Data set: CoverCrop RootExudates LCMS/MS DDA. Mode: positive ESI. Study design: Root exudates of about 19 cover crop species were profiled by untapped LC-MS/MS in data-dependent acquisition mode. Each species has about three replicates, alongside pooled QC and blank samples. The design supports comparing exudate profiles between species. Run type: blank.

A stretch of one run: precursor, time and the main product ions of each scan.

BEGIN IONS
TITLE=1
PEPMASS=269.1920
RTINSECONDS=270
59.992 58
69.073 37
76.038 59
83.090 83
86.108 55
88.043 60
97.062 37
100.112 77
105.063 129
110.028 45
112.112 999
124.114 136
152.149 39
153.039 53
158.117 114
158.129 143
159.075 77
170.122 272
187.143 148
211.059 86
224.154 46
239.086 81
END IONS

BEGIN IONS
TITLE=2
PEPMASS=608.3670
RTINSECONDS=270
89.060 333
131.070 46
133.087 999
175.097 35
177.113 355
221.134 31
221.146 54
265.172 33
591.363 160
592.360 67
END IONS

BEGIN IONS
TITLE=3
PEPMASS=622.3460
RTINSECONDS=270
89.060 290
89.065 89
103.034 173
103.042 519
104.047 97
121.090 78
131.075 180
133.087 999
147.067 245
159.116 77
175.093 68
175.102 84
177.112 446
177.121 148
179.136 92
191.092 341
220.127 82
265.170 81
279.143 75
410.692 100
587.315 78
605.336 71
END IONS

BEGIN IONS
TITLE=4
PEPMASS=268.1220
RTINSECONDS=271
83.088 273
86.094 350
86.104 256
96.082 256
99.046 248
100.114 461
112.111 350
113.065 512
114.091 367
124.113 948
150.022 307
154.159 658
158.118 393
181.111 256
182.161 256
187.145 999
192.096 282
198.084 256
212.150 256
223.137 324
241.108 265
263.231 350
END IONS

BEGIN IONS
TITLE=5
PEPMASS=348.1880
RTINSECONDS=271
119.943 54
151.061 63
160.084 82
185.117 166
218.138 55
220.125 93
220.138 263
221.147 93
235.149 60
242.117 63
245.081 118
248.134 915
249.137 122
266.141 999
267.135 84
277.090 59
277.103 64
286.108 66
288.093 51
289.215 69
321.123 58
330.180 52
END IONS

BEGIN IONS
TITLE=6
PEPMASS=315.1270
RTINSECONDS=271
89.060 209
114.090 547
139.049 168
145.015 336
145.028 209
155.126 329
161.061 226
172.137 388
173.137 225
174.071 359
183.075 159
189.042 250
189.051 231
218.105 458
227.106 194
228.104 206
233.063 188
233.074 999
234.082 261
271.142 174
277.095 354
293.143 480
END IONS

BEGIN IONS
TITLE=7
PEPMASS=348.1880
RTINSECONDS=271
84.042 61
106.076 53
108.042 104
125.067 77
148.049 51
158.103 62
166.078 66
171.116 66
203.127 55
207.079 81
220.134 251
222.122 70
230.114 100
248.132 608
249.135 63
251.099 62
259.225 98
261.156 62
266.141 999
266.152 280
291.122 76
307.155 76
END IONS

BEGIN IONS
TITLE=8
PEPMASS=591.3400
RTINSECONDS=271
89.060 419
133.087 999
134.091 57
175.099 33
177.110 165
177.121 62
221.141 38
END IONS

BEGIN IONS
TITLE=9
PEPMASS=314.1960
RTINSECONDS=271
114.094 199
133.104 75
145.018 161
154.125 417
172.134 999
173.136 80
174.071 135
183.080 53
189.044 58
189.052 105
196.081 82
196.131 51
197.122 48
205.090 168
227.101 52
233.069 143
233.081 62
254.212 332
255.215 121
271.125 58
277.094 144
293.147 109
END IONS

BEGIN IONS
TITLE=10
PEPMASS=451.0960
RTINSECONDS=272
130.061 84
140.079 88
157.039 67
189.082 69
227.062 62
232.204 77
237.077 96
245.056 71
245.068 296
267.063 93
277.078 71
321.935 62
326.242 74
333.192 69
335.109 999
336.138 88
345.135 64
347.151 66
365.133 74
393.078 159
393.209 71
433.187 106
END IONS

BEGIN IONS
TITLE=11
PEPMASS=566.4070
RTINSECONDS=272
129.106 149
137.064 275
210.153 160
228.153 177
320.174 155
321.145 212
342.006 498
402.370 206
404.036 206
420.104 166
434.129 155
440.934 189
447.117 189
453.368 252
464.098 155
487.703 429
508.229 160
520.098 200
547.867 160
548.405 313
548.425 999
549.424 813
END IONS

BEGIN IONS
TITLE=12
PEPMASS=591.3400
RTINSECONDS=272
87.045 42
89.061 693
131.072 31
133.087 999
177.113 226
END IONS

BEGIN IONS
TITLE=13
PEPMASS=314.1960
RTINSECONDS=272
91.059 129
114.097 169
145.018 343
152.057 176
154.120 380
154.131 234
172.135 999
174.071 174
183.076 157
189.046 261
196.087 186
218.095 196
232.153 117
233.069 435
233.079 226
249.118 128
254.208 235
254.225 135
271.130 353
277.096 263
293.138 172
303.127 157
END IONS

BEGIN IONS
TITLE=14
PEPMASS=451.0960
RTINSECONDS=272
121.092 106
181.123 85
193.058 98
226.050 83
237.082 167
245.063 292
245.076 95
250.083 102
254.191 83
261.121 142
272.197 119
277.068 163
322.247 79
323.199 123
324.098 94
335.117 999
336.117 217
339.204 94
361.133 225
393.076 260
433.277 110
434.281 85
END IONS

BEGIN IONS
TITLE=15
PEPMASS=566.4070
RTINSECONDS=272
142.069 146
149.025 146
187.197 142
193.056 116
229.167 120
265.120 94
281.101 100
316.112 103
340.280 107
349.167 107
372.190 94
429.063 126
433.198 113
437.331 116
452.347 110
473.242 110
494.304 120
497.506 129
520.227 94
520.639 110
548.418 999
550.286 165
END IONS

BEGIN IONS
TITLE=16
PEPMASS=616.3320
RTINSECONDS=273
111.061 576
242.079 545
246.120 606
261.146 500
278.082 394
290.124 409
309.040 757
311.098 651
349.056 590
367.112 394
375.137 454
400.740 576
424.179 424
473.301 424
530.272 439
535.232 500
553.183 439
579.778 999
581.176 545
607.256 424
607.757 409
608.813 500
END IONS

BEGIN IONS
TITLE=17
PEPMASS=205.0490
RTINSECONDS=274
136.021 147
151.035 64
163.033 999
164.034 31
203.065 96
END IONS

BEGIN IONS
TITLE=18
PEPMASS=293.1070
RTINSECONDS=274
79.053 527
91.055 999
96.076 329
103.053 505
124.078 329
124.116 362
135.089 582
137.993 362
141.072 417
143.091 285
149.015 307
149.026 703
149.140 307
150.030 351
157.100 417
175.115 417
189.016 329
196.131 274
205.105 319
211.074 916
212.112 296
248.090 274
END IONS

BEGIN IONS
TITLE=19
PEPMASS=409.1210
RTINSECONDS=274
261.132 999
262.142 67
319.143 45
END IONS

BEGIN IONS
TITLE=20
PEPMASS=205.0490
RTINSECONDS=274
136.023 194
151.033 84
163.032 999
164.037 54
203.065 125
END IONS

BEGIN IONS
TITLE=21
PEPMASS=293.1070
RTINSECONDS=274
77.042 999
91.055 644
108.049 750
115.999 355
118.085 394
121.058 342
125.009 421
130.018 605
132.020 342
148.008 578
148.041 460
149.018 815
154.083 447
172.125 407
173.079 434
193.044 447
201.047 526
220.145 789
223.049 513
235.093 513
259.149 381
266.057 460
END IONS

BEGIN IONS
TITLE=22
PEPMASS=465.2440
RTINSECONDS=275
213.168 791
353.144 961
359.178 735
411.203 735
423.103 999
447.204 980
END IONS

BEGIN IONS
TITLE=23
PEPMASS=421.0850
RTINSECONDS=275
147.079 186
197.049 205
205.040 182
207.070 252
208.160 198
215.055 422
229.172 294
241.274 173
247.056 228
247.063 481
273.066 151
273.095 282
305.093 999
305.127 151
307.166 151
322.244 271
340.165 201
363.070 802
385.151 232
386.258 163
403.150 215
412.776 217
END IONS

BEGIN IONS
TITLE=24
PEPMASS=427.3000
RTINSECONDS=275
100.111 279
114.099 146
166.124 253
209.164 224
209.177 138
210.149 999
211.151 184
211.169 186
227.170 162
227.180 362
228.161 164
265.229 308
266.203 196
266.215 822
267.212 150
283.237 304
283.247 328
300.257 141
300.268 261
392.281 194
392.292 162
410.304 158
END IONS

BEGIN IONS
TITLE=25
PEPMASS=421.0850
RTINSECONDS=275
99.048 623
174.131 247
184.083 383
215.048 364
247.057 794
248.131 212
270.072 404
273.096 740
294.099 260
297.056 397
305.097 999
322.259 541
334.169 267
339.121 226
340.114 411
340.189 308
361.103 240
363.077 575
364.084 301
379.979 288
398.189 452
403.199 288
END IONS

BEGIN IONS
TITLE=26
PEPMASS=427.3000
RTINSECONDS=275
83.092 108
99.105 95
100.110 108
112.113 155
121.109 108
140.072 109
166.123 410
172.115 149
184.133 210
210.149 999
215.053 122
228.167 282
265.220 97
265.232 192
266.211 731
283.238 263
300.258 200
300.267 315
307.100 103
392.291 122
393.271 155
410.308 117
END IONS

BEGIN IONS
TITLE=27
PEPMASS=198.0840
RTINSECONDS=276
71.016 172
72.991 256
74.098 153
81.959 135
91.052 139
99.003 262
99.010 414
115.944 205
116.029 148
116.037 999
118.051 113
141.074 223
144.064 190
168.085 161
170.092 143
170.099 226
171.084 193
181.088 179
182.088 110
182.098 508
183.096 296
196.117 223
END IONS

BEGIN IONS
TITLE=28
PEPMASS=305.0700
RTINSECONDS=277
97.034 365
114.092 288
121.070 317
129.071 426
132.039 240
140.082 326
145.884 605
148.080 240
160.105 307
161.084 432
161.102 470
171.975 250
177.136 365
182.161 499
187.026 298
206.081 374
218.074 566
221.010 518
247.056 999
257.094 355
261.113 259
288.098 374
END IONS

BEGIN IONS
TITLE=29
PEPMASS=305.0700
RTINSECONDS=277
84.085 198
125.066 254
126.016 254
129.079 254
133.002 214
155.051 222
160.039 254
164.002 206
191.111 404
193.119 285
199.079 230
204.012 254
205.135 254
207.153 206
216.148 278
218.120 238
223.150 452
247.061 999
259.072 270
260.197 238
260.208 214
265.160 293
END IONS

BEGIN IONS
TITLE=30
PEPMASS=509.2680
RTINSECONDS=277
116.081 453
146.073 531
200.104 406
204.983 999
229.047 624
265.117 843
294.077 578
298.131 468
299.136 390
336.123 515
351.192 406
363.126 422
374.416 468
391.133 468
393.110 687
399.168 515
409.227 406
416.045 624
416.069 484
459.020 500
463.170 609
465.177 484
END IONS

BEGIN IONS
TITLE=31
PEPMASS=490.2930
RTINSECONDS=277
59.049 117
89.059 182
103.077 999
133.083 147
133.090 100
147.101 489
177.115 231
188.057 86
195.139 127
221.136 76
225.024 78
244.163 150
308.149 76
311.177 84
384.056 86
391.250 76
391.274 137
392.130 104
393.270 196
414.146 78
429.257 76
431.093 102
END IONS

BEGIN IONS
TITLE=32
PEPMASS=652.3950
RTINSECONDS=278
89.058 157
89.065 162
131.069 72
133.086 999
133.094 257
134.093 81
175.102 51
177.114 329
219.123 31
221.138 94
221.149 36
223.152 35
265.172 34
591.352 34
591.369 58
635.385 249
636.384 90
END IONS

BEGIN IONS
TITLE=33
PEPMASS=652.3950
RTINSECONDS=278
89.061 402
131.071 75
133.085 999
177.106 170
177.117 246
178.120 53
219.123 32
221.137 108
221.147 70
265.169 36
309.193 37
635.384 283
636.389 90
END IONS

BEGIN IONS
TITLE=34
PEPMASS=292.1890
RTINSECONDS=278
81.077 150
87.049 80
91.055 999
91.065 174
92.055 126
126.055 110
128.013 155
129.018 179
135.104 88
145.087 99
161.036 120
164.128 110
173.095 195
182.100 88
200.163 434
200.172 106
210.125 243
211.066 96
217.096 120
233.061 118
275.184 152
275.213 155
END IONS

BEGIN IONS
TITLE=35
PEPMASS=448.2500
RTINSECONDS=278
149.022 780
152.106 397
156.085 999
197.155 931
212.073 465
251.058 862
251.247 410
268.143 397
275.130 465
283.716 410
297.126 410
308.151 629
308.277 506
322.209 520
326.074 588
328.194 575
349.223 493
395.728 520
406.257 424
407.193 397
431.696 438
431.745 493
END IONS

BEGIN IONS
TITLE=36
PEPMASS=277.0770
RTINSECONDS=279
95.053 33
107.049 64
121.029 999
122.032 56
123.044 89
135.080 94
161.097 35
161.107 30
171.081 194
172.086 51
189.090 218
190.094 36
217.086 46
END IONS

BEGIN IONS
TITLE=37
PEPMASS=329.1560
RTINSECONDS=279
89.059 385
89.064 231
90.120 377
100.045 413
109.047 243
112.116 359
122.057 249
126.013 529
129.041 274
133.091 523
134.094 219
165.099 249
166.091 432
187.123 249
212.176 310
228.167 243
248.125 999
256.143 279
284.229 228
289.119 243
312.171 395
329.152 658
END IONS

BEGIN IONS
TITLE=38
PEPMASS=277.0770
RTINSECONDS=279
93.034 65
107.050 55
121.028 999
122.030 51
122.039 37
123.050 80
135.079 112
145.067 47
151.133 58
157.067 39
158.077 45
161.092 44
171.081 212
173.097 74
189.091 200
199.074 36
201.044 36
217.089 81
END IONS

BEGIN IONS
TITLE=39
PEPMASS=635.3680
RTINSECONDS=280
87.045 68
89.060 573
131.066 44
133.087 999
134.089 47
134.098 45
175.102 41
177.111 246
177.121 55
221.136 71
339.101 31
376.208 32
508.340 32
END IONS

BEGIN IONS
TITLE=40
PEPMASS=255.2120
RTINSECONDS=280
81.069 62
83.085 100
93.069 172
95.086 92
100.110 232
100.114 539
117.066 60
121.101 101
128.061 79
138.129 170
139.119 63
149.905 60
155.157 210
156.137 999
156.144 341
157.147 71
164.914 69
173.166 68
174.164 93
211.078 122
238.144 63
238.215 160
END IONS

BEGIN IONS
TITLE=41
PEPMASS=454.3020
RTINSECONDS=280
214.139 36
214.150 69
241.192 999
242.193 120
278.036 34
354.173 31
408.199 31
END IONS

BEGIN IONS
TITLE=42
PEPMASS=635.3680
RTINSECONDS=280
87.045 81
89.060 745
131.070 59
133.086 999
134.090 65
175.096 51
177.113 320
221.138 59
635.377 64
END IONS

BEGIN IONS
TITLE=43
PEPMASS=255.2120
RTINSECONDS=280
79.055 86
83.086 185
93.070 180
93.076 68
100.075 65
100.112 590
100.118 268
101.119 100
121.101 64
138.129 75
138.135 100
139.110 81
155.155 167
156.137 999
156.145 340
157.140 120
157.148 57
174.148 102
212.109 56
238.159 89
239.160 64
239.223 44
END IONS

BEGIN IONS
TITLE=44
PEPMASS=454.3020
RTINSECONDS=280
112.120 42
124.113 43
155.071 39
164.068 31
196.131 124
196.143 34
214.143 147
219.153 38
241.191 999
242.195 78
279.131 38
312.725 37
315.132 32
344.139 39
360.222 34
395.160 34
396.273 39
420.189 34
END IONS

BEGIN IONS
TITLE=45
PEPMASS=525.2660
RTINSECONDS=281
119.051 527
161.091 690
207.060 654
226.074 472
226.150 472
227.111 454
228.066 618
310.118 454
339.139 508
361.090 508
367.275 472
367.674 527
368.128 472
379.100 654
387.230 491
421.070 454
426.173 472
427.248 545
479.201 491
489.197 491
499.269 999
508.216 472
END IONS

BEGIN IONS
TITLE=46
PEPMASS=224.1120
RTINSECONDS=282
84.962 59
96.939 60
97.950 44
97.970 212
97.978 70
128.069 36
129.068 37
131.069 60
132.078 53
133.089 36
137.966 44
165.022 50
181.083 44
182.091 68
182.923 42
193.085 37
196.112 999
208.112 68
222.130 48
END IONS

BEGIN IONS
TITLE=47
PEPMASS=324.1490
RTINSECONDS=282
81.044 394
83.054 552
95.051 355
98.060 394
111.055 473
139.077 999
141.012 355
180.074 552
189.078 434
196.139 460
197.095 434
197.142 618
204.182 381
207.102 644
207.116 526
208.092 434
225.062 381
247.081 394
249.196 368
278.161 486
285.151 473
289.160 736
END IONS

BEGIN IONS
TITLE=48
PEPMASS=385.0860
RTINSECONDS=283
99.008 182
99.014 269
111.082 178
135.042 134
172.129 134
179.029 999
179.038 950
180.038 145
181.098 134
182.160 203
209.114 142
227.180 240
229.071 447
230.089 149
271.219 189
285.133 265
286.150 283
287.181 145
288.063 280
325.205 178
367.200 145
382.708 156
END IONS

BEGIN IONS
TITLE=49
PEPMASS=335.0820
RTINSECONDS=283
98.095 156
109.066 171
134.995 226
137.098 186
166.019 231
178.075 231
187.083 221
190.135 357
200.154 181
215.055 999
220.094 166
236.127 231
253.147 356
253.160 510
253.168 254
275.068 231
290.229 191
299.156 166
300.197 181
317.207 447
318.203 200
318.214 192
END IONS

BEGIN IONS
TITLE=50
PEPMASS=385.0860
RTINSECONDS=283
91.058 147
112.108 126
121.029 144
123.044 144
123.079 157
135.042 123
149.020 194
151.079 178
157.055 111
179.024 146
179.036 999
226.186 104
229.071 405
240.954 166
257.099 184
258.101 126
273.093 160
303.167 154
304.166 163
328.246 163
348.233 117
355.124 117
END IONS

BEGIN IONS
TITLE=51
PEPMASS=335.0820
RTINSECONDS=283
112.086 373
112.112 516
121.103 615
149.031 341
153.066 472
169.115 505
171.075 944
171.116 395
196.047 395
209.098 373
215.057 659
216.066 769
225.135 417
253.151 999
253.163 769
264.136 352
275.097 384
277.114 494
300.125 362
300.178 362
318.209 714
319.133 835
END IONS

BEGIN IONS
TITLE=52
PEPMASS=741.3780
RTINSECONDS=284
229.157 18
338.089 16
357.212 12
363.164 14
387.110 14
482.301 12
506.550 18
514.191 17
530.214 14
558.276 15
562.709 13
590.135 16
594.388 14
645.198 21
663.300 15
675.351 12
689.087 13
693.058 14
697.424 20
701.258 14
724.408 17
741.389 999
END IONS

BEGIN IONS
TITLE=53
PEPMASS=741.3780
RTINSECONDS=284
107.047 31
265.201 40
341.196 28
349.063 32
388.188 29
421.147 43
482.693 27
490.198 28
532.213 42
549.748 69
562.353 48
573.681 38
588.921 28
614.227 85
627.807 104
642.047 47
655.182 45
656.658 33
671.988 45
699.306 54
734.720 85
741.388 999
END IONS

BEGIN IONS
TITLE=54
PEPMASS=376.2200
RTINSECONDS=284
95.062 389
100.052 852
105.041 421
112.113 715
149.021 378
149.032 999
174.144 410
176.026 473
191.074 515
210.112 639
221.116 526
230.157 410
232.177 378
276.209 599
294.176 389
296.114 389
296.260 357
298.982 452
332.225 442
335.163 463
336.144 873
358.242 400
END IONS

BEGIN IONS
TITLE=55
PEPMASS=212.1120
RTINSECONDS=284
84.966 55
88.908 53
107.014 47
112.012 48
119.096 46
130.091 76
156.076 32
170.092 66
171.103 40
181.087 45
182.098 445
183.102 63
184.109 71
195.107 54
196.111 999
197.120 791
198.121 73
198.132 63
207.083 44
210.124 104
210.132 34
END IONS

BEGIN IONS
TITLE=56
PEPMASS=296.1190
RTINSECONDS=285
199.102 290
200.113 34
214.081 37
214.091 99
214.124 999
215.099 46
215.126 64
215.134 72
END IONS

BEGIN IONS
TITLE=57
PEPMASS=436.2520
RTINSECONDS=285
149.114 134
207.062 281
239.259 118
259.151 137
261.128 137
262.140 95
265.085 101
276.111 101
277.075 98
292.150 147
296.126 134
322.240 559
322.255 999
323.247 164
326.197 118
357.255 203
372.282 200
385.145 222
390.352 134
393.253 121
418.269 160
419.297 111
END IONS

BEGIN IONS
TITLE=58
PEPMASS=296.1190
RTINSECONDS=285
198.094 36
199.102 209
214.086 208
214.124 999
215.125 61
215.135 72
END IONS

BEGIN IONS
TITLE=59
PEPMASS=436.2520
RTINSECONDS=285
149.025 229
149.032 154
150.036 154
156.103 144
171.080 179
180.076 388
192.105 433
207.063 194
208.079 398
259.135 164
265.107 244
288.826 149
310.145 189
322.234 205
322.249 999
323.247 433
349.152 174
379.153 184
414.729 244
418.266 149
419.089 189
428.162 149
END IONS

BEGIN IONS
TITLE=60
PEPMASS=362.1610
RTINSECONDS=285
89.056 356
138.060 435
147.122 346
149.102 356
161.065 326
169.106 307
176.074 435
176.099 346
218.142 999
219.146 307
263.036 326
263.137 366
275.132 366
277.110 396
278.208 366
281.154 317
283.244 317
304.215 396
316.196 584
321.114 326
346.208 475
350.785 534
END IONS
